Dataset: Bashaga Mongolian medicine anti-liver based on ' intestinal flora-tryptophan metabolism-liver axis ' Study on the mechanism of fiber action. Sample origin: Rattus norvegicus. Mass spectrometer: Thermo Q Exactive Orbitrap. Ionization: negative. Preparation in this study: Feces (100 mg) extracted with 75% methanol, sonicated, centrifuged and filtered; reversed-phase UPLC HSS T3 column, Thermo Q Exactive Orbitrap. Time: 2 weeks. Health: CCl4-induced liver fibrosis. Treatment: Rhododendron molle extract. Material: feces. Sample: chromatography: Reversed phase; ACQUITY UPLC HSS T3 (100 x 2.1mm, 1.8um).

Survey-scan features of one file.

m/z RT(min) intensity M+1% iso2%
264.7665 6.17 8.0e4 - -
460.3149 6.17 8.0e4 - -
511.2144 6.17 7.6e4 - -
539.2681 6.17 6.9e4 - -
659.4730 6.17 6.9e4 - -
551.2683 6.20 2.6e5 - -
176.8252 6.20 2.5e5 - -
372.1667 6.20 2.5e5 - -
208.9358 6.20 2.5e5 - -
549.2889 6.20 2.4e5 33 -
558.3641 6.20 1.9e5 - -
401.1999 6.20 1.7e5 - -
159.8777 6.20 1.4e5 - -
401.2339 6.20 1.3e5 - -
161.8747 6.20 1.1e5 - -
518.3195 6.20 1.0e5 - -
565.3389 6.20 9.7e4 - -
356.0471 6.20 9.1e4 - -
281.1758 6.20 8.2e4 - -
329.0283 6.20 7.9e4 - -
511.3096 6.20 7.8e4 - -
606.2215 6.20 7.2e4 - -
506.2674 6.20 6.8e4 - -
175.8274 6.20 6.4e4 - -
142.8674 6.20 6.4e4 - -
301.1296 6.20 6.4e4 - -
461.3276 6.24 4.4e5 - -
841.6186 6.24 4.0e5 78 -
638.3308 6.24 2.4e5 17 -
563.2677 6.24 2.3e5 - -
499.2735 6.24 2.0e5 - -
589.2304 6.24 1.5e5 - -
653.3720 6.24 1.1e5 - -
351.1846 6.24 9.6e4 - -
119.9457 6.24 8.4e4 - -
545.2103 6.24 7.2e4 - -
570.3635 6.24 4.8e4 - -
554.2055 6.24 3.6e4 - -
539.3045 6.27 6.0e5 - -
505.2392 6.27 5.4e5 27 -
837.4952 6.27 4.8e5 71 -
863.6021 6.27 4.3e5 43 -
483.2764 6.27 4.3e5 - -
475.2472 6.27 4.0e5 23 -
867.5298 6.27 3.6e5 51 -
544.1771 6.27 3.4e5 - -
883.5015 6.27 2.9e5 30 -
843.6311 6.27 2.8e5 - -
559.1969 6.27 2.6e5 - -
481.1810 6.27 2.6e5 - -
508.2001 6.27 2.5e5 - -
527.1488 6.27 2.5e5 - -
361.2057 6.27 2.2e5 - -
517.1564 6.27 2.2e5 - -
539.2163 6.27 2.1e5 - -
197.8890 6.27 2.0e5 - -
821.5323 6.27 2.0e5 - -
571.1959 6.27 2.0e5 - -
423.1875 6.27 1.9e5 - -
525.1524 6.27 1.8e5 - -
667.4755 6.27 1.8e5 - -
153.8988 6.27 1.7e5 - -
489.2150 6.27 1.6e5 - -
139.8716 6.27 1.6e5 - -
391.4875 6.27 1.6e5 - -
609.1911 6.27 1.6e5 52 -
873.5458 6.27 1.5e5 - -
544.2509 6.27 1.5e5 - -
573.2515 6.27 1.5e5 - -
166.8322 6.27 1.3e5 - -
836.4883 6.27 1.3e5 - -
900.4907 6.27 1.2e5 - -
260.7718 6.27 1.2e5 - -
492.2365 6.27 9.7e4 - -
890.5387 6.27 5.4e4 - -
495.2961 6.27 5.0e4 - -
534.1923 6.31 5.9e5 - -
417.2283 6.31 4.8e5 20 -
552.1269 6.31 3.8e5 22 88
191.8543 6.31 3.6e5 - -
145.8611 6.31 3.4e5 - -
516.1501 6.31 3.2e5 - -
527.2598 6.31 2.9e5 27 -
287.2227 6.31 2.7e5 - -
567.2629 6.31 2.3e5 - -
537.2157 6.31 2.2e5 - -
391.1625 6.31 1.9e5 - -
480.2235 6.31 1.9e5 - -
233.1543 6.31 1.9e5 - -
549.2532 6.31 1.8e5 - -
518.1467 6.31 1.8e5 - -
198.8525 6.31 1.7e5 - -
345.2102 6.31 1.7e5 - -
598.1921 6.31 1.7e5 - -
573.1977 6.31 1.7e5 - -
532.2135 6.31 1.6e5 - -
158.8457 6.31 1.6e5 - -
879.6332 6.31 1.5e5 - -
211.1334 6.31 1.4e5 - -
136.8710 6.31 1.2e5 - -
188.8607 6.31 1.1e5 - -
181.0709 6.31 1.1e5 - -
543.2339 6.31 8.8e4 - -
517.2307 6.31 8.8e4 - -
570.3279 6.31 8.6e4 - -
605.2041 6.31 7.9e4 - -
405.2292 6.31 4.7e4 - -
266.1513 6.31 4.7e4 - -
559.3677 6.31 3.9e4 - -
397.2253 6.31 3.2e4 - -
537.2891 6.34 5.2e5 - -
337.2384 6.34 1.7e5 - -
531.2997 6.34 1.4e5 - -
537.3794 6.34 1.1e5 - -
555.3322 6.34 1.1e5 - -
216.0126 6.34 8.9e4 - -
407.2108 6.34 8.2e4 - -
561.3860 6.34 6.2e4 - -
351.2174 6.34 5.3e4 - -
175.9586 6.34 5.3e4 - -
455.3165 6.38 4.1e5 37 -
431.3165 6.38 2.9e5 - -
551.3043 6.38 2.8e5 40 -
433.2952 6.38 1.2e5 - -
471.3442 6.38 1.1e5 - -
467.3010 6.38 8.6e4 - -
327.2174 6.38 7.9e4 - -
465.2858 6.38 5.1e4 - -
420.2505 6.42 5.0e5 26 -
407.3277 6.42 3.8e5 - -
485.2917 6.42 1.9e5 34 -
507.2783 6.42 1.3e5 38 -
457.2577 6.42 9.8e4 - -
543.3354 6.42 7.0e4 - -
522.3517 6.42 6.1e4 - -
506.3201 6.42 5.7e4 - -
631.2572 6.42 5.1e4 - -
480.3779 6.42 4.5e4 - -
554.3198 6.42 4.5e4 - -
552.1080 6.42 4.4e4 - -
144.8645 6.42 3.8e4 - -
368.2805 6.42 3.7e4 - -
595.4212 6.42 3.6e4 - -
374.2448 6.45 5.3e5 - -
389.2005 6.45 4.8e5 22 -
186.8968 6.45 4.6e5 - -
124.8900 6.45 4.4e5 - -
170.8832 6.45 4.4e5 - -
102.9475 6.45 2.3e5 - -
185.8648 6.45 2.0e5 - -
212.8840 6.45 1.9e5 - -
387.2541 6.45 1.8e5 35 -
188.8939 6.45 1.5e5 - -
462.3313 6.45 1.2e5 - -
120.8976 6.45 8.5e4 - -
164.9263 6.45 8.0e4 - -
460.3149 6.45 7.5e4 - -
144.9422 6.45 6.2e4 - -
104.9267 6.45 5.9e4 - -
541.3742 6.45 5.6e4 - -
550.1116 6.45 5.0e4 - -
155.8960 6.45 5.0e4 - -
640.4505 6.45 4.9e4 - -
421.2958 6.45 4.9e4 - -
279.7967 6.45 3.5e4 - -
443.3021 6.45 3.3e4 - -
514.2915 6.45 3.0e4 - -
453.2317 6.49 5.2e5 26 -
501.2892 6.49 4.5e5 26 -
339.2539 6.49 2.2e5 20 -
224.8706 6.49 1.3e5 - -
265.2173 6.49 1.2e5 - -
149.9120 6.49 9.6e4 - -
329.2332 6.49 6.0e4 - -
507.3688 6.49 5.5e4 - -
496.4121 6.49 5.5e4 - -
192.9582 6.49 4.8e4 - -
207.9306 6.49 4.5e4 - -
326.1877 6.49 3.9e4 - -
176.8361 6.49 3.5e4 - -
225.9261 6.52 2.7e5 - -
388.3069 6.52 2.3e5 23 -
551.2690 6.52 1.6e5 - -
283.1915 6.52 1.4e5 - -
659.3183 6.52 1.2e5 - -
511.3636 6.52 6.7e4 - -
226.8691 6.52 6.5e4 - -
527.2681 6.52 5.9e4 - -
181.9166 6.52 5.2e4 - -
401.0877 6.52 4.0e4 - -
424.2789 6.52 3.2e4 - -
311.2228 6.56 4.3e5 18 -
305.1758 6.56 4.0e5 - -
222.8294 6.56 1.3e5 - -
249.1130 6.56 1.2e5 - -
441.3010 6.56 1.1e5 - -
417.3012 6.56 1.1e5 - -
383.1900 6.56 8.0e4 - -
361.2417 6.56 7.6e4 - -
363.2182 6.56 6.4e4 - -
